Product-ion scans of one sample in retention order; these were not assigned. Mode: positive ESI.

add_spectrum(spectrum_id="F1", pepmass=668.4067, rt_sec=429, mz_values=np.array([667.403,668.406]), intensity_values=np.array([100,35]))

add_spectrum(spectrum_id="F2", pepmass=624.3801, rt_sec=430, mz_values=np.array([622.029,624.380,540.005,477.988,558.016]), intensity_values=np.array([100,59,12,4,3]))

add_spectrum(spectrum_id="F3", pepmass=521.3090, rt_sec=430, mz_values=np.array([521.310,409.180,519.336,184.074,243.120,287.100]), intensity_values=np.array([100,2,2,2,1,1]))

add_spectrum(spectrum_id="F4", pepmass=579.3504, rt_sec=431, mz_values=np.array([579.351,87.046]), intensity_values=np.array([100,1]))

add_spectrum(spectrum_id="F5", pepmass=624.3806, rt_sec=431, mz_values=np.array([622.029,624.381,540.007,477.989,558.017]), intensity_values=np.array([100,22,11,4,3]))

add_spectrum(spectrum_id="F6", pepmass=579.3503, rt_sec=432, mz_values=np.array([579.351]), intensity_values=np.array([100]))

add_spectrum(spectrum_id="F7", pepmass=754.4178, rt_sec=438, mz_values=np.array([754.418,133.087,751.480,277.213,176.063,165.092,752.460,177.111,147.080,233.196,132.029,130.033,131.070,149.100,131.035,229.147,86.008]), intensity_values=np.array([100,3,3,2,1,1,1,1,1,1,1,1,1,1,1,1,1]))

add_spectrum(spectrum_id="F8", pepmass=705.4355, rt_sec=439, mz_values=np.array([277.216,705.433,174.057,233.190,218.085,165.091,86.007,130.031,278.218,147.081,121.064,133.087,321.240,262.111,703.368,234.191,259.204,209.119,177.109,191.105,219.085,651.404]), intensity_values=np.array([100,98,91,73,73,50,50,44,38,29,26,24,24,20,16,13,13,12,11,10,9,8]))

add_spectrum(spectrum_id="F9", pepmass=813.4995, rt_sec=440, mz_values=np.array([813.497,101.059,810.546,193.087,233.189,809.542,278.220,133.087,277.214,147.080,811.551]), intensity_values=np.array([100,3,2,1,1,1,1,1,1,1,1]))

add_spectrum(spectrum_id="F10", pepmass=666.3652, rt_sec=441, mz_values=np.array([666.365,663.424,607.388,277.220,130.034,233.190,133.086,121.065,165.090,220.085,664.436,209.114]), intensity_values=np.array([100,2,2,2,1,1,1,1,1,1,1,1]))

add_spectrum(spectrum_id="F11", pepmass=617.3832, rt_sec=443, mz_values=np.array([540.006,477.989,174.058,558.017,130.033,277.217,393.970,233.190,475.991,455.986,86.007,617.380,413.980,121.066,415.973,165.092,262.110,218.086,331.959,351.962,457.986,133.086]), intensity_values=np.array([100,46,33,32,31,28,26,24,23,20,18,17,17,14,12,12,9,9,8,8,7,7]))

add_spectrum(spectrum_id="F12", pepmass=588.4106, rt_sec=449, mz_values=np.array([101.060,277.216,233.191,588.408,102.064,165.092,321.242,133.087,147.082,121.066,278.219,89.061,347.200,177.122,193.122]), intensity_values=np.array([100,22,22,17,8,6,5,5,4,4,4,4,3,3,3]))

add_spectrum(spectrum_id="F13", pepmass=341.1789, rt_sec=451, mz_values=np.array([341.179,223.064,193.052,201.042,165.022,119.016,205.052,184.041,105.000,187.082]), intensity_values=np.array([100,8,5,5,5,5,5,4,3,3]))

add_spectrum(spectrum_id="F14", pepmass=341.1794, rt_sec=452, mz_values=np.array([341.179,223.065,205.055,183.034,171.035,233.092,211.064,121.105,163.034]), intensity_values=np.array([100,24,14,8,8,7,6,6,5]))

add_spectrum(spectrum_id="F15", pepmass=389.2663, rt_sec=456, mz_values=np.array([389.267,341.178,303.183,223.063]), intensity_values=np.array([100,11,6,5]))

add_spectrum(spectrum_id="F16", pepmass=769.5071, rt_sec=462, mz_values=np.array([769.507,766.554]), intensity_values=np.array([100,1]))

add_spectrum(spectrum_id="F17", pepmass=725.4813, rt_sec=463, mz_values=np.array([725.482,722.528]), intensity_values=np.array([100,1]))

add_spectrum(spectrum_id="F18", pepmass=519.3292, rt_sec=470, mz_values=np.array([519.330,461.314]), intensity_values=np.array([100,2]))

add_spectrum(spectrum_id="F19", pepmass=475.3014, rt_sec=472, mz_values=np.array([475.303,363.172,251.047,307.109,343.193,308.110,364.177,252.049,349.209,365.174,344.199,212.100,121.062,219.082,202.048]), intensity_values=np.array([100,29,26,20,15,6,4,4,3,3,2,2,2,2,2]))

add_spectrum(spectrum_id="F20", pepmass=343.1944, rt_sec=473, mz_values=np.array([343.194,219.070,237.079,255.091,183.032,223.063,166.030,205.053,220.076,256.102,111.983,121.100,201.045,112.991,165.022,241.074,149.011,71.952,238.088]), intensity_values=np.array([100,17,11,8,6,4,4,4,4,3,3,3,3,3,3,2,2,2,2]))

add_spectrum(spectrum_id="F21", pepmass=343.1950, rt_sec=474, mz_values=np.array([343.195,219.068,237.081,255.090,241.077,223.066,183.035,111.982,165.020,220.079,112.992,201.042,207.068,202.053,149.134,97.968,206.061,137.133,166.031]), intensity_values=np.array([100,14,12,7,6,6,6,4,4,4,4,3,3,3,3,3,2,2,2]))

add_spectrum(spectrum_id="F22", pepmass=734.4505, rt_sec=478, mz_values=np.array([734.449,349.210,89.061,177.091,379.283,437.293,165.091,690.433,732.367,557.328,133.086,732.468,221.138,191.107,380.285,277.213,267.018]), intensity_values=np.array([100,6,4,3,3,3,2,2,2,2,2,2,2,2,2,1,1]))

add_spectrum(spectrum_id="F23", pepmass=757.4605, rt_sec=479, mz_values=np.array([757.461,349.217,464.283,177.090,133.085,713.434,754.494,690.423,131.072]), intensity_values=np.array([100,5,5,4,4,3,3,2,2]))

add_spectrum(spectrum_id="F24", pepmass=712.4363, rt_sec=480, mz_values=np.array([712.437,177.091,89.062,133.088,709.486,277.216,710.462,349.210,178.095,668.908,234.187,239.104,710.934,709.922]), intensity_values=np.array([100,11,4,4,3,3,3,2,2,2,1,1,1,1]))

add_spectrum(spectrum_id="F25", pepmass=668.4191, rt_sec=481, mz_values=np.array([668.420,133.087,665.420,665.907,177.095,166.095,243.120,134.094,178.099,419.229,239.111,666.412,655.391,266.128,153.094,200.099]), intensity_values=np.array([100,4,3,1,1,1,1,1,1,1,1,1,1,1,1,1]))

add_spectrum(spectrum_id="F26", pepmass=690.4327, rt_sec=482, mz_values=np.array([690.431,646.399,349.218,177.112,233.192,687.426,133.088,268.272,613.347,550.521,552.549,688.421]), intensity_values=np.array([100,3,3,2,2,2,2,2,2,2,1,1]))

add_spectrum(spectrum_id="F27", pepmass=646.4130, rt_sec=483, mz_values=np.array([646.413,89.062,177.116,133.088,643.409,177.094,199.101,233.198,644.402,543.276,239.111,343.198,323.135,221.145,361.208,213.101]), intensity_values=np.array([100,3,3,2,1,1,1,1,1,1,1,1,1,1,1,1]))

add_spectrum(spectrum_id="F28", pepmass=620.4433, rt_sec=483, mz_values=np.array([540.018,478.000,558.029,393.977,476.004,455.999,415.981,541.018,331.960,413.988,414.309,351.966,289.952,478.992,201.170,339.277,457.994,353.964,215.183,269.942,291.947,333.958]), intensity_values=np.array([100,39,32,22,18,17,15,15,14,13,13,11,10,6,6,6,6,5,4,4,4,4]))

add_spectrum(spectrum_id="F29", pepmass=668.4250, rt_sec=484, mz_values=np.array([668.424,177.094,178.097,133.090,128.955,624.401,624.902,155.068,611.360,144.079,625.900]), intensity_values=np.array([100,8,5,5,4,4,3,3,3,2,2]))

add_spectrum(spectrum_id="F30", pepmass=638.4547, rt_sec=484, mz_values=np.array([414.308,339.274,415.314,201.168,321.263,161.138,340.279,175.152,215.185,158.086,576.345,577.346,147.121,252.162,211.154,173.135,203.183,135.121,229.165,229.200,238.149,322.270]), intensity_values=np.array([100,40,27,21,17,14,11,11,11,10,9,8,7,6,6,5,5,5,5,5,5,5]))

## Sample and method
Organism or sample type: Homo sapiens
Mass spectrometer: maXis
Preparation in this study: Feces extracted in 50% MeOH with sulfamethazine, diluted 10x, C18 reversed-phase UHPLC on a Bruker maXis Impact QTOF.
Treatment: with buffer
Method: C18 RP-UHPLC, Bruker maXis Impact
Material: feces
Extract: 50% methanol
Clinical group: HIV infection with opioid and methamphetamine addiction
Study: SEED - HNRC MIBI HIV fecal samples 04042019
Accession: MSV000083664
